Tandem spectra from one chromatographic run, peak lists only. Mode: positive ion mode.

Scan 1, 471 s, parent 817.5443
strong (>30%): 817.5449
medium (5-30%): 171.1383 227.2019 283.2649 815.5492
weak (<5%): 89.0590 95.0855 109.1039 199.1702 228.2038 255.2372 311.2980 453.4402 657.4081 673.4163 673.4593 813.5930 813.6267

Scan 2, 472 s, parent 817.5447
strong (>30%): 817.5452
medium (5-30%): 171.1390 227.2025 283.2656 815.5518
weak (<5%): 95.0894 133.0826 145.1023 255.2332 301.1413 312.2997 325.1916 441.2823 453.4429 455.4447 657.4171 673.4139 675.4420 813.6248

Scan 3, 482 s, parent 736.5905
strong (>30%): 227.2012 736.5939
medium (5-30%): 171.1385 199.1696 228.2043 255.2316 283.2640

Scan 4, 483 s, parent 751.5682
strong (>30%): 227.2010
medium (5-30%): 171.1376 199.1696 228.2039 255.2313 283.2641

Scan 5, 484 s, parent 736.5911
strong (>30%): 227.2006
medium (5-30%): 171.1386 199.1704 228.2037 255.2319 283.2631 311.2967 736.5940
weak (<5%): 143.1074 367.3547

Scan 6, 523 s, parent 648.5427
strong (>30%): 227.2017 255.2329
medium (5-30%): 199.1718 228.2057 256.2369 283.2643 648.5393
weak (<5%): 355.2622

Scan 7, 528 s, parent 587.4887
strong (>30%): 227.2015 255.2327
medium (5-30%): 228.2042 252.2686 256.2358 524.5063 525.5112 566.5156

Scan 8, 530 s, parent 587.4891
strong (>30%): 227.2008 255.2326
medium (5-30%): 199.1704 228.2048 256.2365 283.2630 524.5040

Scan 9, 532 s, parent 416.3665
strong (>30%): 151.0761 416.3659
medium (5-30%): 122.0733 123.0815 150.0691 152.0810 191.1071
weak (<5%): 177.0924

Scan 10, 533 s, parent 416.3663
strong (>30%): 151.0763 416.3661
medium (5-30%): 122.0729 123.0809 150.0684 152.0809 191.1073
weak (<5%): 177.0925

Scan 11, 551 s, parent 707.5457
strong (>30%): 707.5438
medium (5-30%): 227.1993 704.5993 705.6080
weak (<5%): 81.0749 165.0940 199.1658 228.2059 246.7597 255.2334 264.2702 278.2848 282.2705 283.2635 284.2666 292.3056 309.2712 310.2842 425.2858 426.2889 507.3643 672.6690 686.6827 690.6918 704.4935 705.4210

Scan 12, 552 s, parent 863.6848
strong (>30%): 255.2325 283.2636 311.2956
medium (5-30%): 227.2018 256.2365 284.2666 312.3000

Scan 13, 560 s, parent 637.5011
strong (>30%): 637.5031
medium (5-30%): 268.2973 309.2854 335.3440 357.2744 500.0367
weak (<5%): 81.0713 89.0621 93.0696 125.1100 137.1305 165.0897 177.1121 185.0797 227.1991 228.2038 233.1579 237.2359 243.2072 264.2738 280.2585 308.2967 311.2948 312.3004 321.2130 552.3893 619.3971 623.5135

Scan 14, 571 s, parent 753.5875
strong (>30%): 753.5869
weak (<5%): 121.1073 149.0825 227.2028 255.2293 256.2296 283.2718 285.2784 309.2788 311.3114 313.3250 397.0292 525.3815 526.3920 553.4177 750.6210 750.9837 751.6284

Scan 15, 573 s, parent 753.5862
strong (>30%): 753.5859
weak (<5%): 119.0850 165.0599 189.1543 233.1735 255.2316 281.2214 309.2781 579.4933 609.4877 684.8913 719.5094 751.4695

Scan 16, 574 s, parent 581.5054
strong (>30%): 456.4217 581.5011
medium (5-30%): 195.1509 438.4161 457.4265 458.4292 522.5275 563.5046 564.4870
weak (<5%): 439.4043

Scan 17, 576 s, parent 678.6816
strong (>30%): 264.2693 660.6706
medium (5-30%): 252.2688 265.2713 282.2801 292.2995 642.6509 661.6606 675.4600

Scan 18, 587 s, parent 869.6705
strong (>30%): 869.6714
weak (<5%): 283.2672 284.2677 311.2935 569.7685 865.7086 866.7164

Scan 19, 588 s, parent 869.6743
strong (>30%): 869.6703
weak (<5%): 255.2288 283.2665 284.2705 312.3142 613.4548 757.8178 864.7015 865.7119 866.7140

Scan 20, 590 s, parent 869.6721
strong (>30%): 869.6730
medium (5-30%): 283.2655
weak (<5%): 170.0825 256.2349 284.2736 285.2743 593.5246 614.4302 625.4174 777.7632 861.8079 863.8540 865.7380 866.6141 866.7138 867.0715 867.7331

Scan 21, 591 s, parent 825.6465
strong (>30%): 825.6458
weak (<5%): 283.2621 284.2690 569.3971 823.7214

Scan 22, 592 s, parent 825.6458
strong (>30%): 825.6467
weak (<5%): 283.2663 284.2715 569.4142 821.7026 822.7014

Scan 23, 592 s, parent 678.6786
strong (>30%): 264.2699 660.6650
medium (5-30%): 252.2693 265.2744 282.2843 396.4205 661.6613
weak (<5%): 642.6457 662.6868

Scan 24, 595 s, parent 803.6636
strong (>30%): 283.2639
medium (5-30%): 255.2320 284.2698 311.2969

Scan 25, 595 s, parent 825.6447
strong (>30%): 825.6459
weak (<5%): 283.2670 284.2675 569.4073 821.6853 822.7059

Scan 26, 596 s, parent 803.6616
strong (>30%): 283.2644
medium (5-30%): 255.2322 284.2687 311.2962

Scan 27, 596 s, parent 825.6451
strong (>30%): 825.6454
weak (<5%): 283.2635 284.2677 311.2969 569.4072 821.6935

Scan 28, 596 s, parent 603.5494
strong (>30%): 98.9853
medium (5-30%): 116.9955 267.1703 435.3575

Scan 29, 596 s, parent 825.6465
strong (>30%): 825.6451
weak (<5%): 283.2654 284.2623 285.2706 312.2969 569.4114 823.5468

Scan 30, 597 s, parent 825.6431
strong (>30%): 825.6437
weak (<5%): 227.2049 256.2342 283.2637 284.2645 311.2983 569.4035 821.6957 823.5571

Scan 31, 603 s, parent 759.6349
strong (>30%): 283.2636
medium (5-30%): 255.2321 284.2671 311.2950

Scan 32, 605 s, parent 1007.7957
strong (>30%): 283.2640 311.2949
medium (5-30%): 284.2673 312.2983

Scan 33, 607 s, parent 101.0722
strong (>30%): 101.0723
medium (5-30%): 100.0243 100.0741

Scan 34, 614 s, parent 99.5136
strong (>30%): 97.0112
medium (5-30%): 74.9368 87.0042 88.0069 92.9525 96.0084 97.0668 97.9917 98.0072

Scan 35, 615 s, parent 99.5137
strong (>30%): 97.0110
medium (5-30%): 88.0064 92.9516 96.0130 98.0112

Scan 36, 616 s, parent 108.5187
strong (>30%): 86.0076 97.0116 98.0143 106.0167 107.0150
medium (5-30%): 78.0012 87.0058 88.0052 88.9521 89.0047 92.9448 95.0124 96.0095 97.9993 99.9489 102.0685 102.9551

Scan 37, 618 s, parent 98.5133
strong (>30%): 87.0056 96.0101
medium (5-30%): 88.0063 95.0119 97.0101

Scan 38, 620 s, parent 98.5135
strong (>30%): 87.0061 96.0110
medium (5-30%): 86.0075 90.9500 97.0116
weak (<5%): 84.9485 88.0033 95.0129

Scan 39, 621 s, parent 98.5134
strong (>30%): 87.0052 96.0106
medium (5-30%): 80.0137 82.9965 86.0110 87.0975 88.0068 95.0144 95.0331
weak (<5%): 93.0023 97.0097

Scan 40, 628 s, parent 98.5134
strong (>30%): 87.0058 96.0109
medium (5-30%): 84.9474 86.0069 95.0140
weak (<5%): 77.9968

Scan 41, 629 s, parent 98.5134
strong (>30%): 87.0061 96.0109
medium (5-30%): 78.0016 86.0094 87.0683 87.1219 95.0110 96.9351 97.0080

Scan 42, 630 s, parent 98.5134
strong (>30%): 87.0052 96.0104
medium (5-30%): 79.0223 86.0092 88.0255 88.9533 95.0126

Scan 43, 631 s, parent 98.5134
strong (>30%): 87.0058 96.0109
medium (5-30%): 75.9914 86.0108
weak (<5%): 74.9533 97.0122

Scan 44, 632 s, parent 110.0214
strong (>30%): 86.0054 87.0056 96.0098
medium (5-30%): 95.0116 96.1184 97.0131 100.0150 105.0175

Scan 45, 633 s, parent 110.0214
strong (>30%): 87.0059 96.0111
medium (5-30%): 78.0002 86.0056 94.9962 95.0115 101.0212 104.0199 110.0201
weak (<5%): 96.0861

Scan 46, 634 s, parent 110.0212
strong (>30%): 87.0056 96.0102
medium (5-30%): 86.0068 95.0123 105.0153 110.0223
weak (<5%): 82.9950 87.0402 99.0134

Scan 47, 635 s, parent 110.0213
strong (>30%): 86.0083 87.0063 96.0102 105.0159
medium (5-30%): 97.0127 98.0154 99.0161 99.0667 99.9489 104.0172
weak (<5%): 89.0083

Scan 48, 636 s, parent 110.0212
strong (>30%): 87.0061 96.0103
medium (5-30%): 78.0012 86.0074 95.0135 98.0071 99.0138 99.9490 105.0167
weak (<5%): 95.9901 108.0145

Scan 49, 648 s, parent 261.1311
strong (>30%): 261.1313
medium (5-30%): 90.9466 94.9430 118.9445 121.1037 198.1418 210.9404 214.9336 216.1069 220.9668 257.9288 259.1129
weak (<5%): 186.0462

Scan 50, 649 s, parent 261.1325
strong (>30%): 261.1299
medium (5-30%): 97.1001 205.0683 211.8901 226.8867 237.9437 238.8580 241.8822

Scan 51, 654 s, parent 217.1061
strong (>30%): 217.1068
medium (5-30%): 92.8980 120.0560 150.9697 151.0050 151.9396 182.9204 193.9503 193.9819 195.0533

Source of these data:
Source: Homo sapiens
MS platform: maXis
Study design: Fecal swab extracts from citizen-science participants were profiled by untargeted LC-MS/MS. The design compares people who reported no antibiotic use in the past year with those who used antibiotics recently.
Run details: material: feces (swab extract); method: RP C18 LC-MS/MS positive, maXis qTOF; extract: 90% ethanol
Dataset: AMG 500 antibiotics 09222016
Keywords: Fecal, American Gut, antibiotic
